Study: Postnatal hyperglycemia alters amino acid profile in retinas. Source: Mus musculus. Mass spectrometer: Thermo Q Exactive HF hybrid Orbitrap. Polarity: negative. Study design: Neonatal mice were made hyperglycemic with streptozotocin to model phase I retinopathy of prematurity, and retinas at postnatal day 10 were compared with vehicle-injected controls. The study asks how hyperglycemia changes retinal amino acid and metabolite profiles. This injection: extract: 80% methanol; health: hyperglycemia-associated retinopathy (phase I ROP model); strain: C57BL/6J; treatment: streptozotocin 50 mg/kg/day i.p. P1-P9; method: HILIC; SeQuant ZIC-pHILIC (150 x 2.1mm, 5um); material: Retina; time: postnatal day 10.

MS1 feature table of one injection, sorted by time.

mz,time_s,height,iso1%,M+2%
106.980,679,1.7e5,-,-
316.034,679,1.6e5,-,-
123.930,679,1.6e5,-,-
80.964,679,1.5e5,-,-
162.048,679,1.2e5,-,-
231.062,679,1.2e5,-,-
482.108,679,8.0e4,-,-
272.007,679,5.3e4,-,-
195.029,679,3.5e4,-,-
793.072,681,1.5e5,-,-
483.057,681,1.4e5,-,-
81.952,681,1.4e5,-,-
250.018,681,1.1e5,-,-
806.136,681,8.7e4,-,-
733.086,681,8.3e4,-,-
503.043,681,8.3e4,-,-
811.589,681,7.8e4,-,-
125.899,681,7.4e4,-,-
186.999,681,7.2e4,-,-
628.521,681,6.8e4,-,-
226.269,681,6.2e4,-,-
88.386,681,5.2e4,-,-
353.541,681,5.0e4,-,-
100.564,681,4.9e4,-,-
98.023,681,4.8e4,-,-
78.294,681,4.5e4,-,-
79.969,681,3.7e4,-,-
79.943,681,3.2e4,-,-
681.121,683,1.3e5,-,-
420.022,683,7.5e4,-,-
298.023,683,6.3e4,-,-
144.077,683,6.3e4,-,-
95.968,683,5.5e4,-,-
305.980,683,5.0e4,-,-
279.344,683,4.8e4,-,-
133.887,683,4.7e4,-,-
261.072,685,1.5e5,-,-
520.106,685,1.4e5,-,-
521.033,685,1.4e5,-,-
272.088,685,1.0e5,-,-
128.006,685,9.2e4,-,-
253.013,685,8.9e4,-,-
124.386,685,7.6e4,-,-
396.018,685,7.5e4,-,-
123.626,685,7.2e4,-,-
905.061,685,6.3e4,-,-
272.999,685,6.2e4,-,-
200.056,685,6.0e4,-,-
646.048,685,5.1e4,-,-
217.082,685,4.4e4,-,-
187.108,685,3.2e4,-,-
204.050,687,9.8e4,-,-
207.989,687,7.2e4,-,-
249.095,689,1.3e5,-,-
292.058,689,1.3e5,-,-
101.071,689,8.6e4,-,-
661.104,689,7.9e4,-,-
123.627,689,5.7e4,-,-
270.065,689,4.0e4,-,-
536.089,690,1.0e5,-,-
291.131,690,7.3e4,-,-
167.043,692,1.1e5,-,-
119.975,692,4.8e4,-,-
94.963,693,2.7e4,-,-
382.100,695,1.2e5,-,-
173.056,695,8.2e4,-,-
222.864,695,5.7e4,-,-
432.129,695,3.2e4,-,-
350.073,696,1.5e5,23,-
337.077,696,5.2e4,-,-
433.113,696,3.9e4,-,-
100.563,696,3.0e4,-,-
86.023,696,2.7e4,-,-
121.039,696,2.1e4,-,-
293.042,698,1.7e5,-,-
308.098,698,1.2e5,-,-
328.128,698,9.7e4,-,-
338.072,698,6.2e4,-,-
258.038,698,4.8e4,-,-
286.148,698,4.3e4,-,-
163.072,698,4.3e4,-,-
468.129,698,3.6e4,-,-
192.022,698,3.5e4,-,-
177.039,698,2.4e4,-,-
454.126,699,1.4e5,-,-
202.002,699,4.4e4,-,-
418.102,699,3.5e4,-,-
94.996,699,3.5e4,-,-
113.034,701,1.2e5,-,-
174.087,701,1.2e5,-,-
469.126,701,1.1e5,-,-
102.073,701,6.4e4,-,-
174.165,701,5.7e4,-,-
637.193,701,3.1e4,-,-
628.522,701,2.7e4,-,-
315.081,702,1.5e5,-,-
293.099,702,1.3e5,-,-
314.112,702,1.1e5,-,-
244.127,702,6.9e4,-,-
905.052,702,3.5e4,-,-
247.093,702,3.5e4,-,-
103.014,702,2.5e4,-,-
130.077,702,2.2e4,-,-
146.141,704,7.6e4,-,-
146.108,704,5.8e4,-,-
659.232,704,4.9e4,-,-
226.048,704,4.4e4,-,-
482.122,704,3.1e4,-,-
128.008,704,3.0e4,-,-
145.917,704,2.6e4,-,-
262.973,704,2.6e4,-,-
357.107,706,1.3e5,-,-
349.089,706,1.1e5,-,-
351.094,706,7.1e4,-,-
243.075,706,6.3e4,-,-
123.992,706,6.1e4,-,-
512.178,706,5.0e4,-,-
245.056,706,4.3e4,-,-
366.067,706,4.3e4,-,-
92.024,706,4.0e4,-,-
109.040,706,3.8e4,-,-
174.206,706,3.4e4,-,-
68.994,706,3.4e4,-,-
343.075,706,3.2e4,-,-
490.140,706,2.2e4,-,-
91.005,706,2.0e4,-,-
260.088,706,1.9e4,-,-
168.042,707,1.6e5,-,-
131.034,707,1.3e5,-,-
241.011,707,5.8e4,-,-
98.973,707,3.8e4,-,-
548.191,707,3.6e4,-,-
159.029,707,3.1e4,-,-
91.039,707,2.3e4,-,-
181.013,709,1.1e5,-,-
365.124,709,7.8e4,-,-
154.026,709,7.2e4,-,-
343.091,709,6.2e4,-,-
196.022,709,4.9e4,-,-
462.150,709,4.3e4,-,-
180.951,709,3.2e4,-,-
118.950,709,2.8e4,-,-
126.030,709,2.5e4,-,-
266.041,709,2.4e4,-,-
279.083,709,1.9e4,-,-
103.052,709,1.9e4,-,-
78.945,709,1.7e4,-,-
132.055,710,1.1e5,-,-
125.899,710,7.5e4,-,-
343.127,710,5.2e4,-,-
306.049,710,5.2e4,-,-
89.042,710,4.8e4,-,-
228.064,710,3.8e4,-,-
81.045,710,3.6e4,-,-
94.963,710,3.3e4,-,-
283.104,710,2.5e4,-,-
281.248,710,1.9e4,-,-
93.018,711,4.9e4,-,-
301.065,711,4.9e4,-,-
174.985,711,3.8e4,-,-
142.050,711,3.2e4,-,-
101.060,711,3.2e4,-,-
272.054,711,2.8e4,-,-
155.064,711,2.6e4,-,-
185.154,711,1.8e4,-,-
333.100,711,1.8e4,-,-
322.036,711,1.7e4,-,-
440.111,713,2.1e4,-,-
89.038,713,2.1e4,-,-
161.056,714,7.5e4,-,-
257.090,714,4.6e4,-,-
187.987,714,4.3e4,-,-
98.966,714,3.4e4,-,-
631.200,714,2.1e4,-,-
290.034,716,1.1e5,17,-
264.109,716,6.9e4,-,-
247.039,716,6.6e4,-,-
448.133,716,4.5e4,-,-
216.012,716,3.9e4,-,-
487.109,716,2.6e4,-,-
299.066,716,2.6e4,-,-
269.089,716,2.3e4,-,-
318.059,716,2.2e4,-,-
350.114,716,2.1e4,-,-
91.039,716,2.0e4,-,-
106.040,717,1.4e5,-,-
278.051,717,3.4e4,-,-
204.050,717,2.7e4,-,-
358.137,717,2.7e4,-,-
189.039,717,1.9e4,-,-
265.067,719,1.6e5,-,-
133.026,719,1.5e5,-,-
346.055,719,9.8e4,-,-
162.022,719,7.9e4,-,-
397.114,719,6.2e4,-,-
92.046,719,5.7e4,-,-
326.026,719,5.7e4,-,-
279.026,719,5.3e4,-,-
267.072,719,4.1e4,-,-
354.072,719,4.0e4,-,-
